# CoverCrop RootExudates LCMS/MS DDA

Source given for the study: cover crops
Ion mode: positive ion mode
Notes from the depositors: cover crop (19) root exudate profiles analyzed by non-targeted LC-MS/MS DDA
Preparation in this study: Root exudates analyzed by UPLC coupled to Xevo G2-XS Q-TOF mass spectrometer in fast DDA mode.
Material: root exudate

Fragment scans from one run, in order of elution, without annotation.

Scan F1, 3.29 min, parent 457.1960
m/z;intensidade
160.0045;62
165.0655;47
204.9838;48
212.1050;49
213.2088;49
217.1929;50
223.1407;53
295.0674;97
322.2480;62
340.2621;100
375.1439;47
377.1607;51
381.0920;52
439.3260;90

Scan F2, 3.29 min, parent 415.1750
m/z;intensidade
100.1110;5
128.0739;5
178.1375;7
234.0591;6
235.1368;25
235.1485;39
244.1536;5
316.0326;5
355.1827;8
357.0187;100
358.0251;9
375.0386;7
380.1052;6
380.1739;6

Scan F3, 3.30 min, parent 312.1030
m/z;intensidade
105.0386;7
112.1164;7
120.0872;7
161.0717;11
179.0855;8
184.1118;7
189.0054;100
190.0064;24
190.0151;11
199.0535;7
228.1181;10
230.0313;17
232.1428;9
240.1662;15

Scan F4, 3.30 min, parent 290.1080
m/z;intensidade
91.0536;11
91.0613;9
119.0501;100
134.0616;11
146.0647;6
173.0250;5
187.0972;5
191.0006;5
208.1031;7
209.0962;6
229.0191;9
254.1160;16
273.1486;5
274.1406;5

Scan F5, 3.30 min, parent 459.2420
m/z;intensidade
108.0821;100
108.0905;20
190.1173;23
190.1243;32
191.1261;22
208.1337;25
216.1290;29
255.1388;22
263.1718;33
263.1809;21
286.1635;43
301.1452;25
318.1550;28
342.1525;54

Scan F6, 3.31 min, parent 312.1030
m/z;intensidade
159.0529;16
189.0018;100
189.0112;40
190.0089;32
195.0900;10
203.1402;7
210.1586;8
230.0283;6
231.0762;6
267.1399;7
268.1139;7
276.1689;6
294.2097;9
312.1029;7

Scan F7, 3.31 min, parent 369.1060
m/z;intensidade
107.0626;19
112.1114;14
114.0920;26
172.1107;11
175.0587;27
189.1332;43
189.1460;100
205.0649;19
205.0743;13
207.1550;18
235.0778;53
265.0893;34
295.1019;26
339.1292;15

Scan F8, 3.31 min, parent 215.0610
m/z;intensidade
71.0141;35
83.0187;23
85.0313;62
87.0453;16
99.0053;31
99.0126;33
101.1140;18
111.0422;100
111.0491;30
112.0508;51
115.0518;13
129.0592;39
157.0526;15
200.0971;19

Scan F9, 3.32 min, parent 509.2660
m/z;intensidade
176.1378;19
253.1186;13
255.0882;13
261.0833;13
263.1418;14
300.1418;15
336.1762;19
360.1535;15
378.1805;16
429.1740;57
451.2148;13
465.1927;20
474.2978;19
509.2692;100

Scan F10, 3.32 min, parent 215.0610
m/z;intensidade
71.0125;50
83.0576;30
85.0266;14
86.0295;11
87.0102;12
87.0465;20
99.0073;69
111.0449;100
112.0448;11
129.0491;30
134.0717;15
153.1061;15
156.0262;13
157.0453;22

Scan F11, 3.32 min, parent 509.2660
m/z;intensidade
127.0407;38
189.0260;29
249.0563;29
272.1378;31
352.1887;32
360.1714;42
363.1221;42
364.1834;34
429.1703;100
491.1731;40
491.2452;29
492.1910;35
492.2322;42
492.2737;32

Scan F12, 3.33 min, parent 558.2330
m/z;intensidade
144.1008;22
169.0608;12
252.1439;13
270.1360;100
288.1385;10
306.1482;10
384.1713;12
391.0768;9
408.2455;10
420.1769;19
420.1936;61
426.2159;28
493.1179;10
540.1990;10

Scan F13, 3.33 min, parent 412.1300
m/z;intensidade
176.0821;64
187.0136;64
211.1172;71
226.0835;80
235.1410;71
250.1248;89
255.1821;62
256.1633;77
277.1362;68
284.1156;93
300.2093;72
366.0457;62
368.1371;100
376.1856;63

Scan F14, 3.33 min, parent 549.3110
m/z;intensidade
121.0675;32
126.0648;26
203.1389;53
280.1659;70
292.1776;48
342.2226;26
388.8876;37
393.2448;100
394.2634;25
394.7366;33
405.2537;47
419.1887;30
451.1323;58
532.2831;29

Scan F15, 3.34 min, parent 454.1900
m/z;intensidade
204.9856;100
221.0704;58
229.0911;59
262.1172;59
274.1353;77
275.1254;77
334.1604;82
348.1562;59
408.1483;57
436.1857;83
436.2007;93
436.2213;58
437.1995;65
454.1943;75

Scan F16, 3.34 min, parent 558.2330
m/z;intensidade
84.0775;21
144.1013;94
270.1326;100
288.1427;32
288.1543;23
289.1547;18
301.1208;21
306.1562;41
420.1851;80
420.2089;61
426.2178;62
444.2205;19
452.1705;20
523.1273;30

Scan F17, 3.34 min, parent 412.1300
m/z;intensidade
123.0830;36
217.0583;57
241.2023;30
255.1730;100
264.0916;36
285.0601;39
295.1125;33
320.1939;31
366.2111;29
394.2608;36
395.1707;35
395.1935;35
395.2311;34
402.1551;30

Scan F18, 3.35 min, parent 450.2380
m/z;intensidade
211.0690;13
270.1442;14
290.1432;13
308.1587;15
314.1861;14
368.0995;16
379.2635;27
389.2338;20
393.2459;38
393.2747;13
405.2430;57
406.2502;27
407.2588;100
420.2637;20

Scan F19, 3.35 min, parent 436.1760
m/z;intensidade
94.0676;49
116.0731;44
121.0669;36
133.0452;33
138.0576;35
150.0939;50
212.9970;38
225.0882;48
234.1303;62
337.0266;73
376.3042;33
390.2162;40
407.2623;46
419.1812;100

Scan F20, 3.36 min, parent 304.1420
m/z;intensidade
111.0475;29
119.0436;17
119.0498;71
126.0528;32
126.0603;29
178.1308;19
186.0758;100
186.0869;67
187.0850;17
222.1182;20
239.1064;23
268.1357;72
268.1553;62
286.1678;30

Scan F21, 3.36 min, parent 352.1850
m/z;intensidade
81.0415;21
112.1111;31
139.1273;24
167.0839;22
180.0700;22
188.0700;27
210.1524;16
219.0695;17
293.1801;71
293.1980;43
294.1903;16
295.1929;22
334.1322;15
352.1844;100

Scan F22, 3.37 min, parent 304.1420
m/z;intensidade
107.0543;19
111.0450;25
119.0433;26
119.0501;100
126.0552;22
150.0860;16
154.0470;19
186.0773;93
187.0797;24
222.1179;16
268.1393;32
268.1511;83
268.1645;39
286.1683;56

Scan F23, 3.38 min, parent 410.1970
m/z;intensidade
84.0791;72
144.1037;26
205.1296;27
233.0764;38
266.1794;58
267.1862;32
294.1907;33
359.6548;25
365.1468;100
365.1590;69
380.2129;25
392.1741;53
392.1911;33
393.1842;32

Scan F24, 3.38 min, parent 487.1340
m/z;intensidade
122.8317;11
125.1036;12
153.0919;100
155.0046;17
155.0124;40
171.1019;20
197.1389;13
203.1320;10
227.1339;24
245.1451;24
255.0800;11
307.0973;22
308.0962;16
462.1731;11

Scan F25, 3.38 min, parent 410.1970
m/z;intensidade
84.0822;100
84.0867;34
170.0781;42
189.0429;54
233.0647;36
233.0760;91
266.1861;61
267.1893;45
277.1046;91
305.0795;34
321.1201;35
365.1391;82
365.1596;58
393.2083;59

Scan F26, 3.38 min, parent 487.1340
m/z;intensidade
85.0364;20
153.0913;100
155.0110;50
171.0984;17
179.0530;16
245.1335;27
245.1440;24
256.0916;18
307.0967;24
355.2628;20
398.2068;25
426.2808;17
444.2294;15
469.3535;16

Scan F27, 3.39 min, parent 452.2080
m/z;intensidade
126.0633;67
160.0820;100
209.1685;80
226.0587;66
241.1548;67
242.0973;72
245.1671;89
248.0489;80
260.2405;83
309.2220;69
315.1147;70
391.2306;70
392.1976;66
393.1312;89

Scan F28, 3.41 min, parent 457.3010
m/z;intensidade
72.0843;48
96.0447;49
100.0705;52
104.1094;85
114.0997;69
126.0576;72
184.0727;100
195.1179;49
196.1440;55
213.1633;54
343.2985;65
440.1931;86
440.2437;52
440.2925;51

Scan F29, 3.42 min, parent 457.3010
m/z;intensidade
100.1130;56
196.1381;93
209.1655;46
213.0990;67
227.1705;70
299.1467;66
343.3130;51
348.2523;64
421.3119;51
422.1871;53
439.3213;54
439.3334;100
439.3478;54
457.2987;54

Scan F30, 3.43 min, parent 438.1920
m/z;intensidade
122.0295;91
138.0926;68
154.0919;62
228.0892;56
291.1049;57
328.1651;54
338.1732;100
356.2351;57
379.1327;60
379.2513;62
394.2376;87
420.2180;77
421.1639;76
421.2038;54
